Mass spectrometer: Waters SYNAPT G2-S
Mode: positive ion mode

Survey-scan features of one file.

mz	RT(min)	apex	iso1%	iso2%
148.133	3.04	1.9e4	-	-
132.138	3.04	3.0e3	-	-
132.102	3.04	2.9e3	-	-
104.107	3.09	1.7e4	9	-
195.113	3.18	3.6e4	10	-
446.052	3.23	5.3e3	-	-
444.055	3.23	4.3e3	35	-
499.056	3.23	3.7e3	27	87
338.050	3.23	3.6e3	-	-
448.050	3.23	3.2e3	-	-
340.047	3.23	3.1e3	-	-
182.048	3.28	2.9e3	-	-
243.101	3.29	7.8e3	19	-
436.159	3.29	7.2e3	26	6
192.102	3.29	6.2e3	-	-
251.139	3.29	5.9e3	-	-
148.112	3.29	5.3e3	10	-
116.107	3.29	4.9e3	10	-
134.096	3.29	4.5e3	9	-
383.112	3.29	4.4e3	27	-
191.118	3.29	4.2e3	12	5
137.046	3.29	3.2e3	-	-
179.070	3.29	2.9e3	-	-
297.144	3.31	6.1e3	22	-
332.331	3.33	6.5e4	-	-
374.253	3.33	7.1e3	22	-
272.092	3.35	5.1e3	-	-
146.117	3.35	3.4e3	11	-
366.154	3.40	3.2e4	17	2
333.334	3.40	1.4e4	-	-
190.122	3.40	6.5e3	-	-
187.123	3.40	4.4e3	18	-
299.160	3.41	3.0e3	-	-
514.533	3.45	3.0e3	-	-
458.471	3.45	2.9e3	38	9
319.126	3.47	4.4e4	14	-
335.100	3.47	2.4e4	14	9
279.133	3.47	1.2e4	-	-
175.123	3.47	1.2e4	12	-
237.123	3.47	8.5e3	-	-
263.139	3.47	7.7e3	15	-
251.139	3.47	5.3e3	15	-
219.113	3.47	4.4e3	17	-
191.118	3.47	3.6e3	-	-
207.112	3.47	3.2e3	13	-
116.070	3.47	3.0e3	-	-
372.237	3.48	3.9e3	23	-
360.362	3.50	4.1e4	25	3
304.299	3.50	4.0e3	-	-
271.060	3.50	3.3e3	-	-
447.091	3.50	3.0e3	-	-
301.212	3.53	7.8e3	18	-
195.112	3.53	4.9e3	11	-
194.103	3.53	3.3e3	-	-
383.112	3.61	6.1e3	24	-
457.088	3.61	4.7e3	23	-
419.132	3.61	2.9e3	17	-
243.101	3.63	1.0e4	19	7
436.159	3.63	9.2e3	26	4
310.164	3.63	2.9e3	28	-
273.075	3.65	2.9e3	-	-
283.111	3.67	3.2e3	18	-
176.164	3.68	4.6e3	-	-
273.048	3.68	4.1e3	11	-
257.075	3.70	5.7e3	12	-
232.154	3.70	5.4e3	14	-
181.086	3.70	3.5e3	-	-
126.091	3.72	4.6e3	11	-
280.165	3.74	7.2e3	17	-
138.102	3.74	5.4e3	8	-
110.060	3.80	2.5e4	5	-
447.091	3.80	8.8e3	22	-
271.060	3.82	8.1e3	14	-
148.133	3.82	6.0e3	12	-
158.117	3.87	7.9e5	7	-
196.073	3.87	8.0e3	-	-
180.099	3.87	7.9e3	13	-
150.077	3.90	1.3e4	3	-
282.119	3.90	1.0e4	13	-
132.102	3.92	5.9e3	15	-
315.228	3.94	4.9e3	19	3
181.086	3.95	5.4e3	13	-
237.148	3.95	3.7e3	15	-
104.107	3.99	1.5e4	6	-
137.071	3.99	5.8e3	10	-
257.081	4.00	8.2e3	15	-
433.111	4.00	3.3e3	22	-
120.081	4.02	3.8e3	11	-
126.091	4.07	9.1e3	8	-
206.044	4.08	1.8e4	11	-
195.112	4.08	1.0e4	-	-
132.102	4.08	8.8e3	11	-
116.107	4.08	3.2e3	7	-
160.039	4.08	2.9e3	12	-
157.076	4.12	3.5e3	-	-
166.084	4.14	2.3e4	8	-
144.102	4.17	1.7e6	6	-
287.196	4.19	3.7e4	13	1
182.058	4.20	3.2e4	8	-
309.178	4.20	1.1e4	-	-
285.075	4.24	1.8e4	13	-
461.107	4.24	9.6e3	22	-
283.162	4.24	4.5e3	16	-
261.181	4.24	3.5e3	14	-
156.042	4.26	6.2e3	7	9
118.086	4.27	2.1e5	4	1
255.065	4.29	9.2e4	12	2
431.096	4.29	8.8e4	18	3
176.164	4.31	8.7e3	10	-
202.118	4.34	1.8e4	9	-
254.149	4.35	5.2e3	-	-
179.004	4.37	9.9e3	6	-
240.109	4.37	6.7e3	16	8
140.070	4.39	9.2e4	6	1
137.071	4.40	9.5e4	7	1
181.060	4.40	7.3e3	10	-
241.086	4.40	3.7e3	18	-
220.117	4.42	2.2e4	-	-
126.091	4.42	1.0e4	-	-
202.107	4.42	8.8e3	-	-
231.133	4.42	6.2e3	-	-
112.075	4.42	5.5e3	-	-
184.096	4.42	5.5e3	-	-
148.096	4.42	5.0e3	-	-
213.123	4.42	3.9e3	-	-
129.054	4.42	3.8e3	-	-
330.059	4.42	3.2e3	-	-
162.054	4.42	3.0e3	-	-
255.064	4.44	4.4e3	16	-
171.076	4.44	3.9e3	-	-
431.095	4.44	3.8e3	27	-
211.107	4.46	6.7e3	-	-
165.054	4.46	2.9e3	15	-
132.102	4.47	4.7e4	-	-
158.117	4.47	6.8e3	11	-
332.330	4.51	5.5e4	22	-
360.362	4.51	3.4e4	26	3
346.221	4.51	3.3e3	22	-
142.122	4.52	3.2e4	7	-
230.186	4.54	5.2e3	-	-
109.076	4.56	1.2e4	7	-
126.102	4.56	5.6e3	-	-
138.055	4.62	4.4e5	5	1
160.037	4.62	4.5e3	9	-
116.047	4.62	3.2e3	6	-
176.010	4.66	2.4e4	7	7
132.021	4.66	1.1e4	8	6
122.071	4.67	1.4e4	6	-
144.048	4.67	1.1e4	-	-
176.875	4.67	6.4e3	-	-
265.111	4.67	5.6e3	12	-
225.970	4.67	4.4e3	13	19
715.853	4.71	3.5e3	17	50
267.110	4.72	2.8e3	-	-
136.940	4.79	2.0e5	2	11
234.917	4.81	2.0e5	3	17
630.820	4.81	2.3e4	11	11
532.843	4.81	1.7e4	9	9
728.797	4.81	4.6e3	14	17
528.846	4.83	3.2e5	7	39
626.823	4.83	2.8e5	9	47
332.893	4.83	2.5e5	5	24
430.870	4.83	8.3e4	6	32
822.777	4.83	5.7e4	13	62
724.800	4.83	3.5e4	12	53
826.774	4.83	9.1e3	14	17
336.890	4.83	5.5e3	10	6
434.866	4.83	3.5e3	-	-
691.816	4.87	2.5e4	14	53
593.839	4.87	1.3e4	11	52
299.910	4.87	1.1e4	5	24
495.863	4.87	8.7e3	11	40
397.886	4.87	8.5e3	6	34
789.792	4.87	3.0e3	13	73
756.810	4.89	4.5e3	-	-
201.933	4.91	3.2e4	2	17
364.903	4.92	2.0e4	8	26
527.872	4.92	3.9e3	15	42
182.057	4.94	3.4e3	11	9
690.842	4.94	2.9e3	9	66
198.052	4.96	1.7e4	9	7
212.068	4.96	5.3e3	10	8
361.365	4.99	4.7e3	15	-
174.112	4.99	3.1e3	22	-
160.097	5.04	1.5e4	8	-
204.123	5.10	5.0e4	9	-
145.049	5.10	4.3e3	8	-
262.164	5.10	3.8e3	15	-
257.080	5.11	7.2e3	15	-
471.067	5.11	4.5e3	14	-
332.330	5.14	3.3e4	24	3
360.361	5.14	2.0e4	-	-
144.102	5.14	4.9e3	9	-
304.299	5.14	3.0e3	27	-
230.124	5.16	1.8e4	12	-
188.102	5.16	8.7e3	9	-
229.154	5.16	5.4e3	16	-
213.098	5.16	3.0e3	9	-
241.154	5.16	3.0e3	-	-
188.127	5.16	2.9e3	14	-
126.022	5.24	2.3e4	3	5
164.070	5.24	3.8e3	-	-
108.011	5.24	3.5e3	-	-
414.003	5.24	3.4e3	-	-
174.123	5.26	5.8e4	7	-
773.075	5.26	3.9e3	20	22
340.101	5.28	7.9e3	-	-
316.981	5.30	7.0e3	-	-
398.983	5.30	4.5e3	-	-
185.959	5.30	3.0e3	-	-
384.065	5.31	5.4e3	16	-
530.979	5.33	4.0e3	-	-
284.971	5.33	4.0e3	8	9
784.974	5.33	3.4e3	-	-
174.050	5.35	1.8e4	8	-
338.055	5.35	1.3e4	11	-
584.063	5.35	9.3e3	18	-
666.066	5.35	5.3e3	22	-
502.060	5.35	4.9e3	18	-
748.068	5.35	4.7e3	19	-
830.072	5.35	4.0e3	-	-
268.998	5.36	2.4e5	5	1
515.005	5.36	2.2e5	9	2
186.995	5.36	2.1e5	3	1
433.003	5.36	1.7e5	8	2
104.992	5.36	1.4e5	2	-
843.017	5.36	1.2e5	16	4
761.013	5.36	1.0e5	14	4
679.011	5.36	1.0e5	14	3
597.008	5.36	8.7e4	11	3
351.000	5.36	2.2e4	8	2
802.014	5.36	5.1e3	26	-
843.519	5.36	2.9e3	18	-
834.511	5.38	3.3e3	54	-
579.998	5.41	7.5e4	10	5
169.985	5.41	6.6e4	3	4
333.991	5.41	6.3e4	6	3
497.996	5.41	3.3e4	10	5
826.007	5.41	2.7e4	17	8
662.001	5.41	2.6e4	13	6
251.988	5.41	2.5e4	4	-
744.004	5.41	2.4e4	17	7
415.993	5.41	1.2e4	9	-
398.984	5.41	9.5e3	-	-
316.982	5.41	9.5e3	-	-
562.989	5.41	7.7e3	-	-
726.994	5.41	6.7e3	-	-
808.997	5.41	6.6e3	19	-
480.986	5.41	5.7e3	-	-
321.115	5.41	4.9e3	15	-
128.953	5.43	3.4e3	-	-
450.169	5.44	3.7e3	-	-
185.029	5.44	3.1e3	-	-
428.187	5.46	7.5e3	20	-
180.990	5.46	4.4e3	-	-
248.149	5.48	3.1e3	14	-
226.143	5.48	2.9e3	-	-
277.088	5.50	3.4e3	-	-
141.066	5.51	3.3e3	13	-
467.161	5.51	3.0e3	15	-
411.161	5.58	4.9e3	20	-
347.034	5.60	6.1e3	12	-
204.134	5.62	3.3e4	8	-
277.089	5.70	5.9e3	10	8
141.065	5.70	3.4e3	12	-
127.039	5.71	2.6e4	6	-
325.052	5.71	1.4e4	14	-
363.008	5.71	6.7e3	13	11
285.155	5.71	5.4e3	-	-
303.070	5.71	5.2e3	15	-
341.026	5.71	4.1e3	11	7
149.021	5.71	3.9e3	-	-
123.055	5.73	9.1e3	8	-
311.159	5.75	3.0e4	16	2
270.180	5.75	7.7e3	15	-
240.122	5.78	9.7e3	13	2
705.379	5.80	3.2e3	29	-
254.110	5.80	3.0e3	-	-
211.068	5.82	1.4e4	8	-
130.050	5.82	4.2e3	10	-
132.102	5.82	3.1e3	7	-
304.165	5.83	5.3e3	17	-
245.160	5.85	1.4e4	12	3
198.087	5.85	1.3e4	10	-
110.071	5.85	6.9e3	6	-
152.081	5.85	4.1e3	12	-
156.076	5.85	3.2e3	-	-
165.063	5.92	8.9e3	9	-
143.081	5.95	2.6e5	5	-
207.112	5.95	2.2e4	12	2
281.149	5.95	5.2e3	19	-
101.071	5.95	3.9e3	-	-
160.108	5.98	1.1e4	10	-
360.068	6.00	5.5e3	22	2
338.086	6.03	1.1e5	13	2
162.055	6.03	4.8e4	8	1
285.155	6.03	8.6e3	14	-
376.042	6.03	5.5e3	18	8
184.037	6.03	3.7e3	13	-
223.107	6.05	1.2e4	11	-
240.095	6.05	5.3e3	10	-
190.118	6.10	1.4e4	7	-
155.082	6.10	5.8e3	9	-
166.097	6.10	3.5e3	-	-
215.139	6.12	1.0e4	11	-
229.129	6.12	5.3e3	14	-
271.140	6.14	1.6e5	10	1
309.095	6.15	3.9e3	15	8
253.129	6.15	3.6e3	-	-
113.023	6.15	3.6e3	-	-
293.121	6.15	3.2e3	16	-
283.140	6.17	1.0e4	12	-
334.176	6.17	3.3e3	18	-
261.123	6.19	3.7e3	24	-
229.154	6.22	1.7e4	11	-
241.154	6.22	7.8e3	17	-
189.087	6.22	4.3e3	10	4
144.102	6.22	3.0e3	-	-
224.092	6.23	5.0e3	10	-
343.063	6.23	3.0e3	-	-
265.154	6.25	3.1e3	-	-
325.088	6.28	3.7e3	14	13
103.039	6.30	2.0e4	5	1
162.113	6.32	4.0e5	6	1
102.091	6.32	5.5e3	7	-
132.077	6.37	7.1e4	5	-
170.092	6.46	7.7e3	9	-
124.087	6.46	7.2e3	9	-
241.154	6.46	6.8e3	12	-
144.102	6.48	7.0e3	11	-
168.051	6.48	6.8e3	-	-
290.150	6.48	6.7e3	14	-
189.087	6.48	4.9e3	-	-
190.144	6.48	4.4e3	7	-
255.133	6.54	1.1e4	14	-
319.126	6.54	6.1e3	17	-
335.100	6.54	3.9e3	13	9
164.070	6.54	2.9e3	13	-
297.144	6.55	1.1e6	12	1
192.102	6.55	3.3e4	11	-
253.154	6.55	1.4e4	14	-
210.112	6.55	8.3e3	13	-
194.117	6.55	4.9e3	13	-
118.061	6.55	4.3e3	-	-
190.118	6.57	4.7e3	9	-
128.082	6.62	3.9e3	7	-
146.092	6.64	7.4e4	5	1
129.066	6.66	4.5e3	7	-
592.296	6.66	4.0e3	32	7
367.148	6.69	3.5e3	18	-
226.107	6.71	2.7e4	14	-
156.102	6.71	3.9e3	7	-
216.123	6.71	3.5e3	-	-
176.103	6.72	2.6e4	6	1
127.039	6.72	3.4e3	9	-
130.097	6.72	3.4e3	-	-
145.049	6.72	3.3e3	9	-
229.154	6.75	1.7e5	9	1
365.104	6.75	3.7e4	11	2
381.078	6.75	1.9e4	14	10
212.091	6.75	3.0e3	12	-
170.092	6.79	5.2e3	9	-
289.175	6.79	3.3e3	-	-
301.150	6.80	2.7e4	13	3
244.129	6.80	5.3e3	14	6
284.171	6.82	1.4e4	14	-
338.086	6.82	3.4e3	20	-
295.128	6.84	1.4e4	15	-
313.138	6.84	9.1e3	18	-
210.112	6.84	3.5e3	16	-
311.159	6.84	3.0e3	20	-
176.091	6.84	3.0e3	-	-
154.050	6.86	4.7e3	8	-
231.170	6.87	6.7e4	11	1
241.154	6.87	6.5e3	18	-
283.128	6.87	2.9e3	-	-
448.059	6.89	5.3e3	21	22
432.085	6.89	3.9e3	16	-
335.072	6.89	3.1e3	15	-
217.129	6.91	1.0e5	8	1
160.108	6.91	1.5e4	-	-
200.102	6.91	5.6e3	10	-
158.081	6.91	4.9e3	11	-
295.164	6.92	3.9e3	18	-
166.086	6.92	3.0e3	12	-
127.050	6.94	8.6e3	9	-
259.092	6.94	5.3e3	15	-
146.117	6.98	3.3e4	7	-
171.113	6.98	7.4e3	12	-
281.149	7.02	5.6e3	-	-
526.174	7.02	4.0e3	24	-
171.065	7.02	3.1e3	-	-
176.128	7.06	1.7e4	10	-
288.227	7.06	1.1e4	18	-
203.139	7.06	9.6e3	11	-
130.086	7.06	6.3e3	6	-
130.050	7.07	4.9e3	7	-
187.108	7.11	2.9e3	11	5
281.149	7.14	6.9e3	18	3
160.133	7.16	1.6e5	7	1
